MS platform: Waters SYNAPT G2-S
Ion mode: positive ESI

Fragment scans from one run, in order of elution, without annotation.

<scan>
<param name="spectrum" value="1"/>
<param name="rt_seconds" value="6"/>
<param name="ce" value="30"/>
<mz_array>89.0609 105.0707 133.0866 87.0452 100.1122 57.0703 91.0549 83.0857 55.0551 71.0859 131.0864 121.0657 106.0659 93.0703 81.0707 67.0552 85.1015 73.0654 182.1545 117.0922 69.0702 225.1281</mz_array>
<intensity_array>1.000 0.626 0.356 0.309 0.206 0.135 0.107 0.107 0.104 0.094 0.087 0.083 0.081 0.079 0.075 0.072 0.072 0.071 0.066 0.065 0.065 0.063</intensity_array>
</scan>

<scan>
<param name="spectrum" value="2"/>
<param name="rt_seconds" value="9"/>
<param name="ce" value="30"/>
<mz_array>89.0602 105.0699 133.0865 100.1123 87.0446 106.0657 91.0550 57.0702 55.0551 71.0860 83.0864 59.0498 85.1015 131.0860 121.0656 73.0653 81.0702 67.0548 79.0543 69.0702 117.0922 106.0743</mz_array>
<intensity_array>1.000 0.603 0.457 0.279 0.251 0.141 0.131 0.120 0.094 0.087 0.087 0.086 0.084 0.083 0.079 0.079 0.075 0.074 0.070 0.066 0.064 0.063</intensity_array>
</scan>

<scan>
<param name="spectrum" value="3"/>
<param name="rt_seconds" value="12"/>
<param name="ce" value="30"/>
<mz_array>89.0602 105.0707 133.0873 87.0453 100.1129 91.0549 57.0702 83.0863 131.0867 106.0665 73.0653 69.0703 55.0546 71.0859 182.1551 81.0702 67.0547 79.0543 117.0911 73.0288 93.0701 121.0658</mz_array>
<intensity_array>1.000 0.635 0.468 0.290 0.230 0.133 0.113 0.108 0.101 0.100 0.095 0.093 0.089 0.085 0.084 0.078 0.076 0.075 0.072 0.072 0.070 0.069</intensity_array>
</scan>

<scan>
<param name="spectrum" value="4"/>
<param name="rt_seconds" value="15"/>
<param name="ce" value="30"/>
<mz_array>89.0602 105.0706 133.0865 87.0452 100.1122 57.0703 83.0863 91.0551 71.0859 106.0664 55.0546 69.0704 182.1548 121.0658 85.1020 95.0866 93.0704 131.0869 67.0553 111.0435 112.8956 106.0735</mz_array>
<intensity_array>1.000 0.649 0.399 0.336 0.184 0.122 0.116 0.105 0.102 0.099 0.089 0.080 0.075 0.075 0.071 0.065 0.062 0.060 0.060 0.058 0.057 0.056</intensity_array>
</scan>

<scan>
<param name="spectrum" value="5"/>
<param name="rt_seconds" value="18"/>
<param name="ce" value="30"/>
<mz_array>89.0608 105.0700 133.0873 87.0452 100.1131 57.0708 71.0858 91.0550 106.0655 55.0551 85.1016 131.0713 81.0710 83.0857 131.0860 117.0915 182.1545 111.0438 67.0545 79.0543 106.0732 69.0701</mz_array>
<intensity_array>1.000 0.633 0.427 0.251 0.209 0.117 0.116 0.108 0.099 0.078 0.076 0.075 0.075 0.071 0.071 0.071 0.070 0.069 0.065 0.063 0.061 0.059</intensity_array>
</scan>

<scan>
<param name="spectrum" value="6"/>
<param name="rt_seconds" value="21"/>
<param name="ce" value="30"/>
<mz_array>89.0603 105.0707 133.0865 87.0452 100.1130 91.0550 106.0655 57.0703 55.0545 71.0860 83.0856 73.0289 73.0654 121.0658 131.0860 95.0857 67.0546 81.0707 131.0711 182.1551 117.0914 69.0701</mz_array>
<intensity_array>1.000 0.565 0.372 0.281 0.206 0.123 0.115 0.098 0.087 0.080 0.076 0.074 0.074 0.073 0.068 0.064 0.062 0.058 0.056 0.056 0.055 0.054</intensity_array>
</scan>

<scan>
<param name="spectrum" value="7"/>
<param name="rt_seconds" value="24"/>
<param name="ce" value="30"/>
<mz_array>89.0601 105.0706 133.0865 87.0452 100.1131 57.0702 55.0545 91.0552 71.0859 106.0665 83.0864 85.1016 81.0709 73.0654 121.0649 106.0735 69.0703 117.0921 131.0853 79.0551 147.0809 182.1545</mz_array>
<intensity_array>1.000 0.604 0.398 0.292 0.198 0.157 0.138 0.125 0.107 0.100 0.080 0.080 0.078 0.071 0.070 0.069 0.069 0.068 0.066 0.065 0.065 0.062</intensity_array>
</scan>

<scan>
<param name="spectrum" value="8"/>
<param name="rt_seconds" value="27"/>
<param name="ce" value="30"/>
<mz_array>89.0603 105.0706 133.0864 87.0452 100.1123 106.0663 57.0703 91.0549 71.0860 117.0921 73.0654 55.0551 73.0290 81.0701 112.8967 131.0860 83.0862 131.0713 121.0655 182.1549 85.1016 69.0702</mz_array>
<intensity_array>1.000 0.555 0.384 0.306 0.205 0.135 0.130 0.115 0.092 0.084 0.082 0.078 0.075 0.070 0.070 0.068 0.068 0.065 0.065 0.061 0.059 0.057</intensity_array>
</scan>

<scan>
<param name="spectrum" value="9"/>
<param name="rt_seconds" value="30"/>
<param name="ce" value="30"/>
<mz_array>89.0603 105.0707 133.0867 87.0446 100.1130 57.0704 106.0664 55.0551 91.0550 83.0857 81.0703 71.0859 79.0543 69.0702 93.0701 182.1543 73.0289 85.1014 117.0915 73.0654 147.0811 67.0547</mz_array>
<intensity_array>1.000 0.547 0.362 0.268 0.164 0.115 0.107 0.106 0.091 0.083 0.080 0.080 0.077 0.072 0.070 0.067 0.066 0.063 0.063 0.062 0.061 0.061</intensity_array>
</scan>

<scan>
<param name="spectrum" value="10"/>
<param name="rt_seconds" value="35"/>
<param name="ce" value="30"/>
<mz_array>89.0602 105.0707 133.0865 87.0451 100.1129 57.0703 71.0861 91.0547 81.0703 55.0551 83.0862 106.0664 121.0656 117.0913 93.0708 131.0713 69.0703 182.1549 85.1016 73.0289 112.8967 67.0546</mz_array>
<intensity_array>1.000 0.537 0.342 0.274 0.164 0.111 0.104 0.084 0.076 0.075 0.073 0.072 0.072 0.065 0.063 0.062 0.060 0.060 0.058 0.057 0.057 0.055</intensity_array>
</scan>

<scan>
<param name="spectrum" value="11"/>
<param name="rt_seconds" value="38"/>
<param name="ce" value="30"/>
<mz_array>89.0602 105.0707 133.0865 87.0452 100.1131 71.0860 57.0702 91.0548 106.0655 85.1016 55.0546 131.0862 117.0922 121.0657 95.0866 79.0544 73.0654 83.0863 67.0548 131.0712 81.0709 69.0708</mz_array>
<intensity_array>1.000 0.574 0.391 0.311 0.189 0.110 0.108 0.099 0.087 0.085 0.082 0.072 0.071 0.068 0.067 0.066 0.063 0.062 0.062 0.060 0.059 0.057</intensity_array>
</scan>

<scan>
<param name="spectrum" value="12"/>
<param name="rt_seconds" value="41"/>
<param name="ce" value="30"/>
<mz_array>89.0603 105.0708 133.0866 87.0446 100.1130 57.0703 55.0545 106.0664 91.0552 85.1016 69.0704 121.0660 71.0860 73.0654 83.0858 117.0913 81.0709 131.0709 131.0870 177.1127 59.0496 225.1286</mz_array>
<intensity_array>1.000 0.577 0.402 0.245 0.195 0.112 0.090 0.090 0.089 0.087 0.083 0.079 0.077 0.076 0.073 0.069 0.063 0.061 0.060 0.059 0.059 0.056</intensity_array>
</scan>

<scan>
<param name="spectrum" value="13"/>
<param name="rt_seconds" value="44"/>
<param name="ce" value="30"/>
<mz_array>89.0602 105.0707 133.0865 87.0451 100.1122 57.0702 71.0861 83.0863 91.0549 67.0547 55.0545 121.0658 106.0665 131.0862 117.0914 79.0552 73.0654 106.0737 69.0703 225.1286 81.0702 93.0702</mz_array>
<intensity_array>1.000 0.590 0.408 0.286 0.188 0.119 0.105 0.091 0.088 0.087 0.079 0.078 0.074 0.071 0.070 0.066 0.063 0.062 0.061 0.057 0.057 0.056</intensity_array>
</scan>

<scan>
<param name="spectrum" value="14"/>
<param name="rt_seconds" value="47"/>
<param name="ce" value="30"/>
<mz_array>89.0602 105.0706 133.0866 87.0452 100.1130 57.0703 91.0551 71.0859 81.0709 69.0703 85.1017 55.0546 83.0864 121.0658 106.0657 117.0921 79.0550 177.1130 73.0649 67.0546 93.0709 131.0861</mz_array>
<intensity_array>1.000 0.487 0.437 0.267 0.187 0.138 0.117 0.102 0.089 0.087 0.085 0.081 0.076 0.076 0.071 0.070 0.067 0.066 0.063 0.061 0.061 0.060</intensity_array>
</scan>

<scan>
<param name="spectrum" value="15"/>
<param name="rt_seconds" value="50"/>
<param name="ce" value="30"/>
<mz_array>89.0603 105.0707 133.0864 87.0452 100.1130 57.0703 83.0863 91.0548 71.0859 55.0546 131.0862 73.0653 85.1016 81.0708 106.0657 79.0550 177.1131 121.0658 182.1546 69.0703 225.1298 147.0809</mz_array>
<intensity_array>1.000 0.583 0.392 0.313 0.168 0.126 0.108 0.103 0.102 0.085 0.084 0.077 0.074 0.068 0.067 0.064 0.061 0.058 0.058 0.058 0.057 0.055</intensity_array>
</scan>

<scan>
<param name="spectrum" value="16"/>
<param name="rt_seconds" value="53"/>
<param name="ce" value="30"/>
<mz_array>89.0609 105.0707 133.0874 87.0452 100.1129 57.0704 91.0549 55.0550 106.0663 71.0859 83.0857 73.0654 131.0860 117.0914 121.0657 106.0736 147.0817 85.1015 131.0708 79.0550 225.1286 67.0547</mz_array>
<intensity_array>1.000 0.686 0.408 0.289 0.155 0.123 0.107 0.097 0.085 0.084 0.084 0.079 0.073 0.072 0.072 0.071 0.070 0.067 0.066 0.064 0.063 0.063</intensity_array>
</scan>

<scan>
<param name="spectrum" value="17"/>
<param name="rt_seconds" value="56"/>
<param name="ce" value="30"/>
<mz_array>89.0602 105.0707 133.0865 87.0453 100.1123 57.0702 71.0860 91.0550 55.0546 106.0658 85.1015 83.0863 73.0653 177.1131 79.0551 69.0703 59.0499 81.0708 117.0914 73.0289 93.0700 225.1283</mz_array>
<intensity_array>1.000 0.556 0.386 0.249 0.170 0.148 0.102 0.092 0.083 0.080 0.077 0.074 0.073 0.071 0.070 0.068 0.067 0.066 0.063 0.062 0.061 0.060</intensity_array>
</scan>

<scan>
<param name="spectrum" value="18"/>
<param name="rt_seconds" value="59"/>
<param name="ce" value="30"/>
<mz_array>89.0602 105.0708 133.0865 87.0452 100.1129 57.0703 71.0860 91.0551 117.0913 106.0664 55.0546 81.0702 95.0858 69.0702 83.0856 90.0638 73.0654 182.1560 85.1020 177.1128 93.0708 121.0658</mz_array>
<intensity_array>1.000 0.524 0.406 0.290 0.166 0.140 0.115 0.101 0.101 0.089 0.079 0.077 0.072 0.065 0.065 0.063 0.062 0.059 0.058 0.056 0.056 0.053</intensity_array>
</scan>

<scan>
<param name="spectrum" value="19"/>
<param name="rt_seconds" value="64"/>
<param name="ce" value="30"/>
<mz_array>89.0602 105.0707 133.0865 87.0446 100.1129 57.0703 71.0859 106.0656 83.0863 85.1015 91.0550 55.0544 73.0654 93.0709 117.0911 177.1129 121.0656 69.0702 95.0859 131.0861 67.0546 112.8965</mz_array>
<intensity_array>1.000 0.488 0.448 0.265 0.135 0.130 0.109 0.109 0.097 0.091 0.087 0.083 0.074 0.072 0.072 0.071 0.069 0.062 0.061 0.058 0.055 0.054</intensity_array>
</scan>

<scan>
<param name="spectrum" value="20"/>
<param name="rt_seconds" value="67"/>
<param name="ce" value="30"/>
<mz_array>89.0602 105.0707 133.0865 87.0451 100.1129 71.0859 57.0703 91.0549 106.0664 73.0654 55.0550 131.0863 117.0913 85.1016 69.0701 83.0865 177.1140 79.0551 95.0866 121.0649 182.1546 59.0498</mz_array>
<intensity_array>1.000 0.511 0.395 0.268 0.147 0.133 0.133 0.102 0.088 0.083 0.077 0.075 0.075 0.071 0.069 0.067 0.065 0.059 0.056 0.056 0.053 0.052</intensity_array>
</scan>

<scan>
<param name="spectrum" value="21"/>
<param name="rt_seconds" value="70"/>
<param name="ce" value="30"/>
<mz_array>89.0603 105.0707 133.0865 87.0452 100.1131 57.0702 71.0859 106.0659 85.1016 91.0550 83.0856 73.0653 117.0914 55.0547 81.0710 67.0547 121.0649 69.0702 95.0858 59.0498 182.1546 131.0861</mz_array>
<intensity_array>1.000 0.511 0.359 0.252 0.136 0.130 0.126 0.093 0.088 0.085 0.081 0.078 0.072 0.071 0.064 0.063 0.061 0.057 0.056 0.054 0.050 0.048</intensity_array>
</scan>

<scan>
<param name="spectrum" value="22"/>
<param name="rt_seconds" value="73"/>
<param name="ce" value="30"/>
<mz_array>89.0602 105.0707 133.0867 87.0439 100.1129 57.0703 71.0861 91.0550 106.0663 55.0550 73.0654 83.0864 117.0913 67.0547 69.0703 85.1020 73.0291 131.0713 95.0857 177.1120 121.0658 131.0861</mz_array>
<intensity_array>1.000 0.514 0.370 0.287 0.177 0.171 0.104 0.094 0.092 0.088 0.085 0.076 0.075 0.073 0.072 0.071 0.063 0.063 0.062 0.059 0.058 0.057</intensity_array>
</scan>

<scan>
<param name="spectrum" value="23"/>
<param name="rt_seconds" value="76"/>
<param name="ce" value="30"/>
<mz_array>89.0602 105.0707 133.0865 87.0452 100.1130 57.0703 71.0859 73.0654 117.0913 91.0551 106.0657 83.0856 85.1015 55.0546 95.0858 177.1128 121.0649 182.1543 93.0709 59.0498 131.0709 79.0549</mz_array>
<intensity_array>1.000 0.476 0.393 0.264 0.168 0.141 0.093 0.093 0.086 0.085 0.083 0.081 0.075 0.067 0.061 0.059 0.058 0.053 0.052 0.052 0.052 0.051</intensity_array>
</scan>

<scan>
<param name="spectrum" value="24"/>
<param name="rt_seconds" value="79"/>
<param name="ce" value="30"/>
<mz_array>89.0608 105.0707 133.0874 87.0446 57.0703 100.1131 71.0859 83.0857 85.1013 106.0663 117.0911 73.0653 91.0550 93.0708 177.1129 59.0498 131.0714 131.0862 121.0657 95.0859 79.0551 81.0703</mz_array>
<intensity_array>1.000 0.439 0.389 0.250 0.145 0.139 0.099 0.086 0.078 0.074 0.074 0.070 0.067 0.061 0.053 0.052 0.052 0.051 0.051 0.051 0.050 0.050</intensity_array>
</scan>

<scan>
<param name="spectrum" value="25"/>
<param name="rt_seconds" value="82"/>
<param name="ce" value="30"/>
<mz_array>89.0608 133.0873 105.0707 87.0452 100.1130 71.0860 57.0703 55.0550 73.0653 106.0658 85.1022 91.0549 117.0913 131.0862 182.1547 177.1138 81.0702 69.0707 67.0547 83.0864 90.0633 131.0708</mz_array>
<intensity_array>1.000 0.446 0.414 0.302 0.124 0.112 0.108 0.088 0.085 0.083 0.075 0.074 0.074 0.072 0.069 0.068 0.063 0.062 0.060 0.058 0.050 0.049</intensity_array>
</scan>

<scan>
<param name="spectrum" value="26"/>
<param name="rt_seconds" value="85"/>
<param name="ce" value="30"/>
<mz_array>89.0602 133.0864 105.0707 87.0445 57.0702 100.1131 71.0859 91.0550 177.1129 85.1014 73.0653 83.0864 131.0864 106.0665 117.0921 95.0866 55.0545 131.0710 121.0659 81.0703 67.0548 79.0549</mz_array>
<intensity_array>1.000 0.464 0.446 0.304 0.135 0.132 0.105 0.095 0.079 0.077 0.072 0.065 0.063 0.058 0.055 0.054 0.053 0.053 0.052 0.052 0.050 0.048</intensity_array>
</scan>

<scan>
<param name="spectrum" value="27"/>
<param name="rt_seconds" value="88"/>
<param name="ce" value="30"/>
<mz_array>89.0602 105.0707 133.0865 87.0452 100.1123 57.0703 85.1016 71.0859 106.0663 117.0913 55.0545 91.0548 83.0857 73.0654 131.0862 177.1138 69.0702 95.0866 131.0712 81.0703 67.0546 182.1545</mz_array>
<intensity_array>1.000 0.394 0.380 0.267 0.138 0.129 0.122 0.099 0.089 0.086 0.084 0.079 0.071 0.069 0.063 0.058 0.057 0.056 0.055 0.054 0.053 0.052</intensity_array>
</scan>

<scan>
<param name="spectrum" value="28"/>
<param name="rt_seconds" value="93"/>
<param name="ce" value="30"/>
<mz_array>89.0603 133.0866 105.0708 87.0451 100.1130 57.0703 71.0859 91.0550 83.0856 85.1015 106.0657 73.0653 55.0544 117.0913 59.0497 112.8958 79.0549 67.0546 131.0709 225.1282 131.0860 90.0640</mz_array>
<intensity_array>1.000 0.405 0.371 0.290 0.148 0.132 0.118 0.089 0.086 0.074 0.072 0.070 0.068 0.066 0.062 0.053 0.051 0.049 0.048 0.047 0.046 0.045</intensity_array>
</scan>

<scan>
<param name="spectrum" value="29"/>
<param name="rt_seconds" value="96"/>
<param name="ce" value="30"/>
<mz_array>89.0602 105.0707 133.0865 87.0452 71.0860 100.1128 57.0702 106.0664 117.0914 73.0653 85.1022 91.0550 83.0857 177.1128 121.0657 55.0547 131.0710 81.0702 67.0547 69.0703 131.0860 73.0290</mz_array>
<intensity_array>1.000 0.433 0.386 0.300 0.134 0.128 0.120 0.091 0.083 0.080 0.077 0.077 0.071 0.062 0.060 0.059 0.058 0.050 0.050 0.050 0.049 0.048</intensity_array>
</scan>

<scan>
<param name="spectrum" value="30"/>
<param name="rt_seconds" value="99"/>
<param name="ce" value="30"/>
<mz_array>89.0602 105.0708 133.0864 87.0451 57.0703 100.1129 71.0860 85.1015 91.0550 117.0921 106.0659 73.0654 83.0856 81.0702 59.0491 55.0547 69.0702 131.0712 177.1130 131.0860 182.1545 67.0546</mz_array>
<intensity_array>1.000 0.412 0.412 0.282 0.147 0.124 0.122 0.096 0.078 0.077 0.074 0.071 0.068 0.064 0.058 0.057 0.057 0.057 0.057 0.054 0.052 0.049</intensity_array>
</scan>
